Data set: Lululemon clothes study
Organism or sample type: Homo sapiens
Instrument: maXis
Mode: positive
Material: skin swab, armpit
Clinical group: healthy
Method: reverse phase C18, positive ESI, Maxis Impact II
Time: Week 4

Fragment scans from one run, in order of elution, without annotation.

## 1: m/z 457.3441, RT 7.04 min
mz_array: [243.0613,243.0923,249.1753,265.1541,383.2785,398.9618,403.7854,439.2090,454.3708,457.3492]
intensity_array: [254,278,206,238,254,270,182,421,198,1000]

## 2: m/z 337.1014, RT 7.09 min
mz_array: [134.0854,261.0744,263.0764,275.1998,312.9124,333.2888,335.1420,335.2185,335.2564,337.1051]
intensity_array: [263,178,220,153,229,288,212,102,297,1000]

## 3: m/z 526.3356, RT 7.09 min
mz_array: [97.0625,97.1038,137.0976,144.0746,177.0052,503.7665,523.6000,524.3700,524.6148,526.3420]
intensity_array: [219,212,288,205,219,212,343,212,219,1000]

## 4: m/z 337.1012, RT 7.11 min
mz_array: [277.2118,300.0343,303.1989,311.1813,317.2459,327.2050,335.1817,335.2394,335.2697,337.1032]
intensity_array: [129,168,181,135,103,142,219,135,219,1000]

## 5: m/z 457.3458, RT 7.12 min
mz_array: [89.0600,97.1017,98.0656,204.9873,286.9411,359.2427,398.0831,433.1904,455.1988,457.3524]
intensity_array: [287,259,417,241,250,259,296,278,241,1000]

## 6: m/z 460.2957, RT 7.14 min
mz_array: [127.1532,151.1096,166.0905,232.1279,265.1800,321.1170,343.1034,377.2140,458.3605,460.3011]
intensity_array: [151,167,188,145,145,140,172,140,161,1000]

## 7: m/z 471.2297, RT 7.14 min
mz_array: [115.1129,133.0887,159.0975,282.8940,349.3286,359.7451,391.3274,468.2977,469.3713,471.2333]
intensity_array: [172,186,200,172,214,193,228,214,179,1000]

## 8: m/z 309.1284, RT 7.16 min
mz_array: [161.0631,162.9108,189.0714,204.0536,259.1187,263.1574,269.1483,292.2318,293.1703,307.2318]
intensity_array: [576,606,788,576,1000,636,606,636,727,788]

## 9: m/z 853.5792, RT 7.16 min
mz_array: [133.0843,539.0311,676.9898,832.1264,832.6124,849.6318,849.9315,850.9769,851.6858,853.5870]
intensity_array: [44,40,45,49,40,41,44,45,46,1000]

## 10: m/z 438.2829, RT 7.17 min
mz_array: [89.0611,210.1203,233.1862,241.2519,323.2515,329.1791,392.0633,427.2514,435.2251,438.2865]
intensity_array: [297,417,341,308,385,341,406,374,308,1000]

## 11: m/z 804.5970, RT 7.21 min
mz_array: [177.1510,293.1788,311.1903,312.1895,329.2006,330.2070,331.2091,547.4009,548.4023,801.5237]
intensity_array: [253,624,1000,312,714,325,253,305,279,305]

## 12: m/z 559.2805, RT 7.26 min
mz_array: [123.1146,157.1245,175.1370,184.8507,221.0287,233.1839,383.7715,461.0903,479.3869,524.0587]
intensity_array: [634,683,1000,731,756,878,610,634,634,707]

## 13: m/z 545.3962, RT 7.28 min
mz_array: [179.1230,229.9273,269.2656,307.2279,385.2863,389.8419,395.4771,474.2421,513.3048,545.4020]
intensity_array: [34,34,34,34,34,31,32,33,40,1000]

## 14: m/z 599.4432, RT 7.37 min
mz_array: [224.0440,299.2935,309.0320,369.3079,517.3333,518.3529,555.3536,571.6960,596.9045,597.2546]
intensity_array: [969,812,812,750,688,1000,969,1000,688,938]

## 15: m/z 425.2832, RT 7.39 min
mz_array: [138.1372,267.8394,269.2003,325.3167,347.3068,372.8061,390.8138,402.7458,409.2906,425.2864]
intensity_array: [290,282,183,191,137,244,191,168,145,1000]

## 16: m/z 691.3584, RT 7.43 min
mz_array: [234.1807,235.1997,324.1471,333.1727,483.3586,487.3335,509.3021,571.4133,603.3246,688.3639]
intensity_array: [520,540,700,560,540,540,540,1000,640,660]

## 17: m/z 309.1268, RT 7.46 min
mz_array: [163.9162,185.1512,200.8345,219.8812,251.2292,255.8684,269.1022,269.2689,307.3047,309.1283]
intensity_array: [109,114,129,95,99,104,114,129,129,1000]

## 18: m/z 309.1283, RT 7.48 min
mz_array: [97.0684,111.1079,172.1426,201.8602,218.8783,252.2339,259.8657,269.2524,276.8705,285.8796]
intensity_array: [650,800,650,750,525,800,575,1000,625,550]

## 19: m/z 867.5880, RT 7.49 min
mz_array: [139.1431,169.0940,213.1184,401.2643,576.9834,631.0526,695.7709,745.4592,863.5817,867.5972]
intensity_array: [109,128,102,105,105,113,135,109,109,1000]

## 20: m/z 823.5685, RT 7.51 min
mz_array: [158.9897,181.0259,201.0464,300.2970,587.5897,748.2411,762.2736,773.8415,819.6193,823.5758]
intensity_array: [46,47,42,50,44,42,42,41,72,1000]

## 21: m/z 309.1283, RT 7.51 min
mz_array: [123.1124,153.0893,218.8653,222.9811,248.8707,259.8596,276.8410,309.1310]
intensity_array: [132,138,164,106,85,85,127,1000]

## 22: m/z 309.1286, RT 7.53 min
mz_array: [201.8634,212.9153,269.8611,307.2249,309.1293]
intensity_array: [149,104,95,139,1000]

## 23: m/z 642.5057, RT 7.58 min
mz_array: [89.0583,133.0634,133.0904,177.1081,347.1695,493.4455,625.4451,625.4875,626.5186,627.4810]
intensity_array: [1000,457,586,429,486,443,529,529,500,486]

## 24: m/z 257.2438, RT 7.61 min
mz_array: [115.9650,177.1643,205.1959,220.2123,235.8966,237.2259,240.1365,251.8675,251.9133,257.2475]
intensity_array: [244,294,160,168,235,210,202,193,319,1000]

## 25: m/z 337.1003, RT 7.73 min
mz_array: [80.9497,141.9955,202.9939,237.8982,334.2206,335.2189,335.2590,337.1050]
intensity_array: [182,182,149,169,101,115,95,1000]

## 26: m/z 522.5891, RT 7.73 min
mz_array: [180.9135,208.9846,270.3075,282.3020,299.3523,329.3020,341.1922,458.1447,520.5864,522.5956]
intensity_array: [79,82,115,93,118,82,79,82,104,1000]

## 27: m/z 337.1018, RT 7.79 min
mz_array: [120.0253,146.0054,174.0818,302.1566,314.0163,335.1824,335.2954,337.1044]
intensity_array: [134,134,157,99,35,186,93,1000]

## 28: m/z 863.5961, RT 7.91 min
mz_array: [118.0934,157.1194,365.1973,375.1978,503.3865,557.3918,816.9774,842.1454,860.6570,863.6046]
intensity_array: [110,78,85,99,120,81,88,110,141,1000]

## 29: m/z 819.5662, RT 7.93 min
mz_array: [110.1027,133.0842,337.1393,342.7755,367.3357,432.9299,574.7044,815.6180,816.0787,817.0177]
intensity_array: [889,1000,889,611,750,667,944,611,639,583]

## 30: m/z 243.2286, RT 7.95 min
mz_array: [103.0721,117.0914,128.9628,129.0963,183.0895,191.1801,201.1875,215.1935,233.2216,243.2313]
intensity_array: [154,88,85,97,88,126,104,82,97,1000]
